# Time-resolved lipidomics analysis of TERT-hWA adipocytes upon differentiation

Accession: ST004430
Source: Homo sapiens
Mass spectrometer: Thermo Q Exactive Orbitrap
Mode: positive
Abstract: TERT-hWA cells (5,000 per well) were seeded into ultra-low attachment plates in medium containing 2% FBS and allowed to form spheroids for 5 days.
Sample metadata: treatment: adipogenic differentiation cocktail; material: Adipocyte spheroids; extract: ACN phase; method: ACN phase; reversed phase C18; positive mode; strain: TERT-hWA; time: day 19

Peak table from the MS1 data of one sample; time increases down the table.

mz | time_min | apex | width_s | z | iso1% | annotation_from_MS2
310.222 | 0.73 | 5.3e5 | 14 | - | - |
292.212 | 0.73 | 2.4e5 | 16 | - | - |
352.898 | 0.78 | 1.5e7 | 11 | - | - |
342.869 | 0.78 | 1.2e7 | 11 | - | - |
410.857 | 0.78 | 1.0e7 | 11 | - | - |
362.927 | 0.78 | 9.0e6 | 8 | - | - |
420.885 | 0.78 | 9.0e6 | 11 | - | - |
294.939 | 0.78 | 8.4e6 | 11 | - | - |
284.910 | 0.78 | 8.4e6 | 11 | - | - |
402.825 | 0.78 | 7.9e6 | 11 | - | - |
400.828 | 0.78 | 7.7e6 | 11 | - | - |
344.866 | 0.78 | 7.4e6 | 11 | - | - |
274.881 | 0.78 | 7.3e6 | 11 | - | - |
261.131 | 0.78 | 6.8e6 | 8 | - | - |
334.837 | 0.78 | 6.7e6 | 11 | - | - |
392.796 | 0.78 | 6.7e6 | 11 | - | - |
412.854 | 0.78 | 6.7e6 | 11 | - | - |
332.840 | 0.78 | 6.4e6 | 11 | - | - |
478.844 | 0.78 | 6.1e6 | 11 | - | - |
468.815 | 0.78 | 5.4e6 | 11 | - | - |
430.914 | 0.78 | 5.4e6 | 8 | - | - |
488.873 | 0.78 | 5.4e6 | 8 | - | - |
470.812 | 0.78 | 5.1e6 | 11 | - | - |
276.879 | 0.78 | 4.8e6 | 11 | - | - |
354.895 | 0.78 | 4.2e6 | 11 | - | - |
305.157 | 0.78 | 3.8e6 | 8 | - | - |
480.841 | 0.78 | 3.7e6 | 11 | - | - |
536.803 | 0.78 | 3.6e6 | 11 | - | - |
546.832 | 0.78 | 3.5e6 | 11 | - | - |
264.853 | 0.78 | 3.3e6 | 11 | - | - |
538.800 | 0.78 | 3.0e6 | 11 | - | - |
422.882 | 0.78 | 3.0e6 | 11 | - | - |
286.907 | 0.78 | 2.7e6 | 11 | - | - |
404.822 | 0.78 | 2.3e6 | 11 | - | - |
548.829 | 0.78 | 2.3e6 | 8 | - | - |
556.860 | 0.78 | 2.3e6 | 8 | - | - |
498.902 | 0.78 | 2.2e6 | 8 | - | - |
349.183 | 0.78 | 1.9e6 | 8 | - | - |
300.202 | 0.78 | 1.3e6 | 11 | - | - |
344.228 | 0.78 | 1.1e6 | 13 | - | - |
393.210 | 0.78 | 1.1e6 | 11 | - | - |
437.236 | 0.78 | 9.8e5 | 8 | - | - |
481.262 | 0.78 | 7.5e5 | 8 | - | - |
432.281 | 0.78 | 5.9e5 | 13 | - | - |
476.307 | 0.78 | 5.3e5 | 11 | - | - |
297.102 | 0.78 | 4.9e5 | 8 | - | - |
525.289 | 0.78 | 4.5e5 | 11 | - | - |
564.360 | 0.78 | 4.0e5 | 11 | - | - |
281.161 | 0.78 | 3.1e5 | 8 | - | - |
457.278 | 0.78 | 3.1e5 | 19 | - | - |
284.185 | 0.78 | 2.0e5 | 25 | - | - |
289.162 | 0.82 | 2.8e6 | 8 | - | - |
318.153 | 0.82 | 2.5e6 | 8 | - | - |
335.106 | 0.82 | 2.4e6 | 8 | - | - | Penicillin G, C16H18N2O4S [M+H]+
363.199 | 0.82 | 2.0e6 | 8 | - | - |
357.088 | 0.82 | 2.0e6 | 8 | - | - |
275.147 | 0.82 | 1.5e6 | 8 | - | - |
319.173 | 0.82 | 1.5e6 | 8 | - | - |
272.111 | 0.82 | 1.3e6 | 8 | - | - |
407.226 | 0.82 | 1.1e6 | 8 | - | - |
451.252 | 0.82 | 8.0e5 | 8 | - | - |
358.244 | 0.82 | 7.8e5 | 8 | - | - |
495.278 | 0.82 | 7.5e5 | 8 | - | - |
388.254 | 0.82 | 6.9e5 | 13 | - | - |
314.218 | 0.82 | 6.8e5 | 8 | - | - |
353.117 | 0.82 | 5.6e5 | 8 | - | - |
256.176 | 0.82 | 5.4e5 | 11 | - | - |
273.131 | 0.82 | 3.9e5 | 8 | - | - |
347.168 | 0.82 | 3.6e5 | 8 | - | - |
283.175 | 0.82 | 3.5e5 | 11 | - | - |
284.171 | 0.82 | 3.5e5 | 8 | - | - |
328.197 | 0.82 | 3.3e5 | 8 | - | - |
258.110 | 0.82 | 3.2e5 | 11 | - | - |
518.354 | 0.82 | 2.6e5 | 11 | - | - |
383.204 | 0.82 | 1.9e5 | 24 | - | - |
367.133 | 0.87 | 5.1e6 | 8 | 1 | 18 |
273.168 | 0.87 | 3.1e6 | 11 | 1 | 14 |
331.209 | 0.87 | 2.4e6 | 14 | - | - |
267.157 | 0.87 | 1.9e6 | 16 | - | - |
268.177 | 0.87 | 1.7e6 | 8 | - | - |
284.207 | 0.87 | 1.5e6 | 16 | - | - | C12H30NO6+
251.186 | 0.87 | 1.1e6 | 14 | - | - | C12H27O5+
257.223 | 0.87 | 1.1e6 | 8 | - | - |
416.286 | 0.87 | 9.3e5 | 8 | - | - | C18H42NO9+
309.228 | 0.87 | 8.3e5 | 16 | - | - |
269.136 | 0.87 | 8.0e5 | 16 | - | - |
262.079 | 0.87 | 5.6e5 | 8 | - | - |
301.141 | 0.87 | 5.3e5 | 22 | 1 | 29 |
255.157 | 0.87 | 5.1e5 | 19 | - | - |
326.254 | 0.87 | 5.0e5 | 16 | - | - |
257.136 | 0.87 | 4.7e5 | 14 | - | - |
375.236 | 0.87 | 4.6e5 | 8 | - | - |
283.152 | 0.87 | 4.5e5 | 11 | - | - |
329.194 | 0.87 | 3.9e5 | 8 | - | - |
315.178 | 0.87 | 3.8e5 | 14 | - | - |
259.152 | 0.87 | 3.7e5 | 14 | - | - |
346.184 | 0.87 | 3.5e5 | 8 | - | - |
335.125 | 0.87 | 3.2e5 | 22 | 1 | 25 |
317.174 | 0.87 | 3.2e5 | 8 | - | - |
342.249 | 0.87 | 3.1e5 | 8 | - | - |
460.312 | 0.87 | 2.9e5 | 8 | - | - |
548.365 | 0.87 | 2.8e5 | 8 | - | - |
298.223 | 0.87 | 2.8e5 | 8 | - | - |
265.141 | 0.87 | 2.7e5 | 11 | - | - |
351.100 | 0.87 | 2.5e5 | 24 | - | - |
283.131 | 0.87 | 2.4e5 | 8 | - | - |
309.167 | 0.87 | 2.4e5 | 8 | - | - |
312.238 | 0.87 | 2.3e5 | 8 | - | - |
251.126 | 0.87 | 2.3e5 | 16 | - | - |
285.167 | 0.87 | 2.2e5 | 8 | - | - |
361.221 | 0.87 | 2.1e5 | 16 | - | - |
390.118 | 0.87 | 2.1e5 | 16 | - | - |
271.152 | 0.87 | 2.1e5 | 8 | - | - |
468.192 | 0.91 | 1.6e6 | 8 | 1 | 20 |
451.165 | 0.91 | 1.5e6 | 11 | 1 | 21 |
299.111 | 0.91 | 1.1e6 | 11 | - | - |
473.147 | 0.91 | 7.6e5 | 8 | - | - |
373.220 | 0.91 | 4.8e5 | 8 | - | - |
300.142 | 0.91 | 4.0e5 | 11 | - | - |
370.280 | 0.91 | 3.3e5 | 11 | - | - |
252.217 | 0.91 | 3.1e5 | 8 | - | - |
368.265 | 0.91 | 2.9e5 | 8 | - | - |
293.173 | 0.91 | 2.6e5 | 14 | - | - |
282.204 | 0.91 | 2.5e5 | 8 | - | - |
277.129 | 0.91 | 2.0e5 | 8 | - | - |
261.110 | 0.96 | 2.3e6 | 11 | - | - |
273.091 | 0.96 | 6.5e5 | 8 | - | - |
288.265 | 0.96 | 5.5e5 | 8 | - | - |
299.270 | 1.00 | 1.6e6 | 8 | - | - | C17H35N2O2+
279.094 | 1.00 | 5.4e5 | 11 | 1 | 19 |
379.246 | 1.00 | 4.8e5 | 11 | - | - |
327.008 | 1.05 | 2.0e6 | 8 | - | - |
329.005 | 1.05 | 2.0e6 | 8 | - | - |
372.066 | 1.05 | 1.4e6 | 8 | - | - |
374.063 | 1.05 | 1.3e6 | 8 | - | - |
277.178 | 1.05 | 7.0e5 | 11 | - | - |
331.002 | 1.05 | 5.9e5 | 8 | - | - |
317.136 | 1.05 | 4.6e5 | 8 | - | - |
376.060 | 1.05 | 3.9e5 | 8 | - | - |
300.254 | 1.05 | 3.7e5 | 8 | - | - |
323.147 | 1.05 | 3.4e5 | 16 | - | - |
272.186 | 1.05 | 3.4e5 | 11 | - | - |
340.212 | 1.05 | 2.2e5 | 8 | - | - |
300.217 | 1.05 | 2.0e5 | 14 | - | - |
437.194 | 1.09 | 1.9e6 | 14 | 1 | 28 |
453.168 | 1.09 | 1.6e6 | 11 | 1 | 28 |
318.191 | 1.09 | 6.9e5 | 11 | - | - | C15H28NO6+
375.337 | 1.09 | 4.1e5 | 8 | - | - | C24H43N2O+
361.235 | 1.09 | 2.8e5 | 22 | - | - | C20H34NaO4+
346.223 | 1.09 | 2.0e5 | 11 | - | - |
299.183 | 1.09 | 2.0e5 | 14 | - | - |
460.270 | 1.14 | 2.3e7 | 11 | 1 | 29 | C26H38NO6+
432.239 | 1.14 | 1.3e7 | 11 | 1 | 28 |
415.212 | 1.14 | 6.4e6 | 11 | 1 | 27 |
446.254 | 1.14 | 5.7e5 | 11 | - | - | C25H36NO6+
271.188 | 1.14 | 3.4e5 | 11 | - | - |
360.181 | 1.14 | 2.7e5 | 8 | - | - |
260.176 | 1.18 | 3.2e5 | 8 | - | - |
321.243 | 1.23 | 4.2e5 | 14 | 1 | 22 | C20H33O3+
384.311 | 1.23 | 3.1e5 | 16 | 1 | 25 |
279.196 | 1.23 | 1.9e5 | 14 | - | - |
432.252 | 1.27 | 9.4e6 | 11 | 1 | 23 |
387.194 | 1.27 | 3.8e6 | 11 | 1 | 21 |
409.176 | 1.27 | 2.5e6 | 11 | 1 | 21 |
404.220 | 1.27 | 2.2e6 | 11 | 1 | 20 |
425.150 | 1.27 | 9.4e5 | 11 | 1 | 21 |
375.199 | 1.27 | 6.0e5 | 14 | 1 | 22 |
272.259 | 1.27 | 5.3e5 | 13 | 1 | 16 | C16H34NO2+
290.269 | 1.27 | 5.3e5 | 11 | 1 | 16 |
458.248 | 1.27 | 4.2e5 | 11 | - | - |
343.296 | 1.27 | 3.7e5 | 14 | 1 | 18 | C19H39N2O3+
324.275 | 1.27 | 2.9e5 | 11 | - | - | C16H38NO5+
307.248 | 1.27 | 2.7e5 | 11 | - | - | C16H35O5+
418.236 | 1.27 | 2.1e5 | 11 | - | - |
384.296 | 1.32 | 2.5e5 | 8 | - | - |
354.285 | 1.36 | 6.1e6 | 11 | - | - | C17H40NO6+
372.136 | 1.36 | 3.6e5 | 13 | 1 | 24 |
304.300 | 1.41 | 4.6e5 | 11 | 1 | 22 | C21H38N [M]+
360.311 | 1.41 | 2.9e5 | 13 | 1 | 18 |
332.280 | 1.41 | 2.2e5 | 13 | - | - |
348.239 | 1.45 | 1.1e6 | 11 | - | - |
320.207 | 1.45 | 1.1e6 | 11 | - | - |
322.238 | 1.50 | 2.1e6 | 8 | 1 | 20 |
294.207 | 1.50 | 2.1e6 | 8 | 1 | 19 | C17H28NO3+
388.212 | 1.54 | 6.5e5 | 11 | 1 | 21 |
343.155 | 1.54 | 2.6e5 | 11 | - | - |
360.181 | 1.54 | 2.3e5 | 11 | - | - | C20H26NO5+
311.183 | 1.59 | 3.2e5 | 11 | - | - |
267.196 | 1.63 | 1.0e6 | 11 | 1 | 16 | C16H27O3+
313.285 | 1.63 | 9.0e5 | 8 | - | - | C18H37N2O2+
312.254 | 1.63 | 4.4e5 | 11 | - | - |
358.202 | 1.67 | 1.6e7 | 11 | 1 | 22 | C21H28NO4+
313.144 | 1.67 | 8.7e6 | 11 | 1 | 20 |
335.126 | 1.67 | 3.2e6 | 11 | 1 | 20 |
351.100 | 1.67 | 1.6e6 | 11 | 1 | 21 |
344.186 | 1.67 | 2.5e5 | 8 | - | - | C20H26NO4+
330.170 | 1.67 | 2.4e5 | 8 | - | - |
620.438 | 1.76 | 2.2e5 | 8 | 1 | 32 | C32H62NO10+
576.412 | 1.81 | 2.5e5 | 8 | 1 | 45 |
267.172 | 1.85 | 3.6e6 | 13 | 1 | 13 | C12H28O4P+
312.230 | 1.85 | 1.5e6 | 11 | 1 | 15 |
532.385 | 1.85 | 3.2e5 | 8 | - | - |
533.385 | 1.85 | 2.5e5 | 11 | - | - |
504.321 | 1.85 | 2.5e5 | 11 | - | - |
463.343 | 1.85 | 2.4e5 | 13 | 2 | 53 |
279.159 | 1.89 | 1.2e7 | 11 | 1 | 18 | C16H23O4+
324.217 | 1.89 | 9.9e6 | 11 | 1 | 18 | C18H30NO4+
301.141 | 1.89 | 3.9e6 | 11 | 1 | 18 |
383.205 | 1.89 | 5.2e5 | 13 | 1 | 19 |
317.115 | 1.89 | 4.3e5 | 11 | - | - |
361.223 | 1.89 | 3.6e5 | 13 | - | - |
441.330 | 1.89 | 2.5e5 | 11 | 2 | 55 |
406.281 | 1.94 | 1.1e6 | 13 | 1 | 22 |
399.251 | 1.94 | 1.0e6 | 8 | 1 | 21 | C18H39O7P [M+H]+
444.309 | 1.94 | 3.8e5 | 8 | - | - |
259.191 | 1.94 | 3.8e5 | 11 | - | - |
273.185 | 1.94 | 3.5e5 | 13 | 1 | 19 |
304.249 | 1.94 | 3.4e5 | 11 | - | - |
371.327 | 1.94 | 3.2e5 | 11 | - | - | C21H43N2O3+
378.249 | 1.94 | 3.2e5 | 11 | 1 | 21 |
419.317 | 1.94 | 2.8e5 | 11 | 2 | 42 |
488.359 | 1.94 | 2.7e5 | 11 | - | - |
300.290 | 1.98 | 3.8e5 | 13 | 1 | 21 |
776.574 | 1.98 | 3.5e5 | 11 | 1 | 43 |
732.548 | 2.03 | 5.1e5 | 11 | 1 | 42 |
688.522 | 2.07 | 7.6e5 | 11 | 1 | 39 |
275.237 | 2.07 | 2.0e5 | 11 | - | - | C19H31O+
644.495 | 2.12 | 9.5e5 | 13 | 1 | 37 | C32H70NO11+
468.309 | 2.12 | 2.7e5 | 13 | 1 | 26 | LPC 14:0, C22H46NO7P [M+H]+
526.396 | 2.12 | 2.1e5 | 11 | - | - | C26H56NO9+
308.280 | 2.16 | 4.3e5 | 16 | 1 | 15 |
482.370 | 2.16 | 2.9e5 | 11 | - | - | C24H52NO8+
332.331 | 2.16 | 2.8e5 | 13 | 1 | 26 |
322.296 | 2.16 | 2.5e5 | 16 | 1 | 18 |
600.469 | 2.21 | 1.3e6 | 11 | 1 | 33 |
678.480 | 2.21 | 3.7e5 | 11 | 1 | 37 |
291.253 | 2.21 | 2.4e5 | 16 | 1 | 16 |
556.443 | 2.25 | 1.7e6 | 11 | 1 | 32 |
634.453 | 2.25 | 6.1e5 | 13 | 1 | 34 | C33H64NO10+
438.343 | 2.25 | 2.7e5 | 13 | - | - | C22H48NO7+
434.170 | 2.25 | 2.4e5 | 11 | - | - |
374.269 | 2.25 | 2.2e5 | 8 | - | - |
329.211 | 2.25 | 2.0e5 | 8 | - | - |
494.325 | 2.30 | 5.1e6 | 16 | 1 | 26 |
512.417 | 2.30 | 1.9e6 | 13 | 1 | 30 | C26H58NO8+
292.285 | 2.30 | 3.7e5 | 16 | 1 | 19 |
394.317 | 2.30 | 2.5e5 | 11 | - | - |
516.307 | 2.30 | 2.2e5 | 16 | 1 | 27 |
452.278 | 2.34 | 9.3e5 | 11 | 1 | 23 | LPE 16:1, C21H42NO7P [M+H]+
590.427 | 2.34 | 8.2e5 | 11 | 1 | 35 |
468.390 | 2.39 | 2.3e6 | 11 | 1 | 26 |
546.401 | 2.39 | 1.2e6 | 11 | 1 | 32 | C29H56NO8+
448.291 | 2.39 | 7.0e5 | 11 | 1 | 21 |
403.233 | 2.39 | 3.8e5 | 11 | - | - |
425.215 | 2.39 | 2.9e5 | 11 | - | - |
424.364 | 2.47 | 2.2e6 | 11 | 1 | 25 |
502.375 | 2.47 | 1.4e6 | 13 | 1 | 30 |
380.337 | 2.52 | 1.6e6 | 13 | 1 | 22 |
458.348 | 2.52 | 1.6e6 | 13 | 1 | 29 |
373.238 | 2.52 | 3.7e5 | 11 | - | - |
486.380 | 2.52 | 2.6e5 | 13 | - | - |
363.311 | 2.52 | 2.2e5 | 13 | - | - |
326.378 | 2.56 | 1.3e6 | 13 | 1 | 22 |
398.233 | 2.56 | 2.2e5 | 11 | - | - |
414.322 | 2.61 | 1.3e6 | 11 | 1 | 27 |
336.311 | 2.61 | 1.1e6 | 13 | 1 | 19 | C18H42NO4+
314.342 | 2.61 | 1.1e6 | 13 | 1 | 21 |
364.343 | 2.61 | 5.7e5 | 13 | 1 | 21 |
442.353 | 2.61 | 3.6e5 | 11 | 1 | 30 |
319.285 | 2.61 | 2.0e5 | 13 | - | - |
370.296 | 2.65 | 7.2e5 | 14 | 1 | 25 | C21H40NO4+
732.548 | 2.65 | 2.5e5 | 11 | 1 | 41 |
482.325 | 2.70 | 1.8e6 | 16 | 1 | 26 |
343.204 | 2.70 | 6.8e5 | 8 | 1 | 22 | C18H32O4P+
388.262 | 2.70 | 5.4e5 | 8 | - | - |
398.327 | 2.70 | 4.5e5 | 14 | 1 | 24 |
284.332 | 2.70 | 4.3e5 | 19 | 1 | 21 |
320.316 | 2.70 | 4.2e5 | 13 | 1 | 19 |
688.522 | 2.74 | 3.0e5 | 11 | 1 | 41 |
644.495 | 2.79 | 4.6e5 | 11 | 1 | 35 |
414.184 | 2.79 | 2.5e5 | 516 | 1 | 24 |
600.469 | 2.88 | 5.3e5 | 13 | 1 | 34 | C30H66NO10+
556.443 | 2.92 | 7.0e5 | 11 | 1 | 35 |
408.230 | 2.92 | 4.8e5 | 78 | - | - |
512.417 | 3.01 | 8.9e5 | 11 | 1 | 28 | C26H58NO8+
468.390 | 3.10 | 1.0e6 | 11 | 1 | 25 | C24H54NO7+
364.306 | 3.10 | 1.9e5 | 13 | - | - |
424.364 | 3.19 | 1.0e6 | 11 | 1 | 24 |
530.349 | 3.19 | 6.0e5 | 8 | - | - |
502.317 | 3.19 | 2.8e5 | 8 | - | - |
380.337 | 3.28 | 1.0e6 | 11 | 1 | 23 |
508.189 | 3.28 | 4.0e5 | 11 | 1 | 41 |
306.301 | 3.28 | 3.3e5 | 59 | 1 | 22 |
376.319 | 3.28 | 3.0e5 | 16 | 1 | 25 |
480.158 | 3.28 | 3.0e5 | 11 | - | - |
399.395 | 3.28 | 2.9e5 | 16 | 1 | 23 |
463.131 | 3.28 | 2.4e5 | 11 | - | - |
496.340 | 3.32 | 1.2e7 | 16 | 1 | 27 | LPC 16:0, C24H50NO7P [M+H]+
518.323 | 3.32 | 6.6e5 | 16 | 1 | 29 | LPC 16:0, C24H50NO7P [M+Na]+
334.332 | 3.32 | 4.0e5 | 59 | 1 | 22 |
289.274 | 3.32 | 2.7e5 | 59 | 1 | 19 |
529.400 | 3.37 | 3.9e7 | 16 | 1 | 29 |
551.382 | 3.37 | 2.5e6 | 14 | 1 | 29 |
528.394 | 3.37 | 2.4e6 | 16 | - | - |
336.311 | 3.37 | 9.9e5 | 11 | 1 | 18 |
364.342 | 3.37 | 5.7e5 | 14 | 1 | 22 |
319.285 | 3.37 | 3.5e5 | 11 | - | - |
619.369 | 3.37 | 3.1e5 | 14 | 1 | 33 |
522.357 | 3.41 | 3.1e6 | 16 | 1 | 27 | LPC 18:1, C26H52NO7P [M+H]+
352.321 | 3.41 | 1.0e6 | 19 | 1 | 26 |
454.293 | 3.41 | 9.1e5 | 11 | 1 | 23 | LPE 16:0, C21H44NO7P [M+H]+
397.379 | 3.41 | 7.3e5 | 19 | 1 | 25 |
374.303 | 3.41 | 6.4e5 | 19 | 1 | 24 |
378.358 | 3.41 | 2.1e5 | 110 | 1 | 24 |
544.338 | 3.41 | 2.0e5 | 16 | 1 | 30 | LPC 18:1, C26H52NO7P [M+Na]+
487.353 | 3.46 | 2.1e6 | 14 | 1 | 27 |
359.222 | 3.50 | 3.7e6 | 11 | 1 | 23 | C22H31O4+
404.280 | 3.50 | 1.4e6 | 11 | 1 | 23 |
275.258 | 3.50 | 6.1e5 | 11 | 1 | 16 |
320.316 | 3.50 | 6.1e5 | 11 | 1 | 21 |
292.285 | 3.50 | 5.4e5 | 14 | 1 | 19 |
480.309 | 3.50 | 5.1e5 | 14 | 1 | 27 | LPE 18:1, C23H46NO7P [M+H]+
297.241 | 3.50 | 2.4e5 | 14 | - | - |
315.232 | 3.55 | 1.2e6 | 14 | 1 | 22 |
420.333 | 3.55 | 1.9e5 | 11 | - | - |
351.251 | 3.59 | 6.1e5 | 11 | - | - |
360.311 | 3.64 | 6.5e5 | 14 | 1 | 19 |
682.364 | 3.64 | 6.0e5 | 11 | 1 | 36 |
654.333 | 3.64 | 5.1e5 | 11 | 1 | 40 |
535.306 | 3.64 | 3.1e5 | 8 | - | - |
332.280 | 3.64 | 2.5e5 | 14 | - | - |
315.253 | 3.69 | 3.9e5 | 11 | - | - | Dibutyl sebacate, C18H34O4 [M+H]+
337.235 | 3.69 | 2.0e5 | 11 | - | - |
350.327 | 3.73 | 4.2e5 | 185 | - | - | C19H44NO4+
342.373 | 3.82 | 3.0e5 | 13 | 1 | 24 |
438.299 | 3.91 | 2.6e5 | 11 | 1 | 21 | C21H45NO6P+
510.355 | 3.95 | 2.0e5 | 16 | 1 | 27 |
404.301 | 4.00 | 3.4e7 | 11 | 1 | 23 | C21H42NO6+
432.332 | 4.00 | 3.0e7 | 11 | 1 | 25 |
409.256 | 4.00 | 1.4e7 | 11 | 1 | 23 |
425.230 | 4.00 | 4.0e6 | 11 | 1 | 24 |
499.342 | 4.00 | 3.7e6 | 11 | 1 | 33 | C31H47O5+
544.400 | 4.00 | 3.3e6 | 11 | 1 | 37 |
271.191 | 4.00 | 2.6e6 | 11 | 1 | 17 | C15H27O4+
481.332 | 4.00 | 6.4e5 | 8 | 1 | 28 | C31H45O4+
521.324 | 4.00 | 5.5e5 | 8 | 1 | 41 |
418.317 | 4.00 | 4.9e5 | 8 | 1 | 26 |
628.500 | 4.04 | 2.4e5 | 13 | 1 | 33 |
367.227 | 4.09 | 6.5e5 | 19 | 1 | 26 | C24H31O3+
470.325 | 4.09 | 2.4e5 | 13 | - | - |
402.301 | 4.13 | 2.8e5 | 11 | - | - |
584.474 | 4.13 | 2.7e5 | 16 | 1 | 36 |
689.493 | 4.13 | 2.5e5 | 8 | 2 | 66 |
667.480 | 4.18 | 3.1e5 | 11 | 2 | 68 |
540.448 | 4.22 | 3.8e5 | 16 | 1 | 35 |
645.467 | 4.22 | 3.6e5 | 19 | 2 | 69 |
412.285 | 4.27 | 3.4e5 | 19 | 1 | 30 |
496.422 | 4.31 | 5.4e5 | 16 | 1 | 26 |
623.454 | 4.31 | 4.0e5 | 11 | 2 | 64 |
554.177 | 4.35 | 6.4e5 | 13 | 1 | 45 |
601.441 | 4.35 | 5.0e5 | 11 | 2 | 66 |
582.208 | 4.35 | 2.7e5 | 13 | 1 | 50 |
579.428 | 4.40 | 6.0e5 | 11 | 2 | 67 |
452.395 | 4.40 | 5.8e5 | 43 | 1 | 25 |
557.414 | 4.44 | 6.1e5 | 13 | 2 | 60 |
587.374 | 4.44 | 2.8e5 | 11 | - | - |
622.411 | 4.44 | 2.8e5 | 11 | - | - |
650.442 | 4.44 | 2.5e5 | 11 | - | - |
530.385 | 4.49 | 3.3e5 | 8 | - | - |
256.264 | 4.49 | 2.3e5 | 19 | - | - |
605.385 | 4.49 | 2.1e5 | 11 | - | - |
408.369 | 4.53 | 5.6e5 | 43 | 1 | 24 |
535.401 | 4.53 | 5.6e5 | 11 | 2 | 69 |
513.388 | 4.58 | 6.1e5 | 11 | 2 | 56 |
524.372 | 4.66 | 3.6e6 | 19 | 1 | 28 | LPC 18:0, C26H54NO7P [M+H]+
491.375 | 4.66 | 4.9e5 | 11 | 2 | 53 |
469.362 | 4.71 | 4.2e5 | 11 | 2 | 53 |
431.385 | 4.80 | 7.6e5 | 11 | 1 | 23 |
379.282 | 4.80 | 3.1e5 | 11 | - | - |
393.290 | 4.80 | 2.7e5 | 38 | 1 | 19 |
447.349 | 4.80 | 2.5e5 | 11 | - | - |
832.636 | 4.85 | 2.1e5 | 13 | - | - |
374.222 | 4.89 | 2.2e5 | 11 | - | - |
421.293 | 4.93 | 5.2e5 | 13 | - | - |
788.610 | 4.93 | 2.5e5 | 11 | 1 | 36 | C40H86NO13+
472.379 | 4.93 | 2.1e5 | 83 | 1 | 30 |
744.584 | 5.02 | 2.3e5 | 11 | 1 | 41 | C38H82NO12+
747.535 | 5.07 | 2.2e5 | 11 | 2 | 77 |
406.330 | 5.07 | 1.9e5 | 88 | 1 | 28 | C23H45NNaO3+
431.385 | 5.11 | 1.2e6 | 11 | 1 | 25 |
408.310 | 5.11 | 6.9e5 | 13 | 1 | 23 |
725.522 | 5.11 | 3.4e5 | 11 | 2 | 67 |
700.558 | 5.11 | 2.2e5 | 11 | - | - |
703.509 | 5.16 | 3.9e5 | 11 | 2 | 76 |
681.495 | 5.20 | 4.3e5 | 11 | 2 | 74 |
656.532 | 5.20 | 2.1e5 | 11 | - | - |
659.482 | 5.25 | 5.0e5 | 13 | 2 | 71 |
637.469 | 5.29 | 5.1e5 | 13 | 2 | 80 |
448.322 | 5.29 | 3.6e5 | 8 | - | - |
628.196 | 5.38 | 8.7e5 | 13 | 1 | 55 |
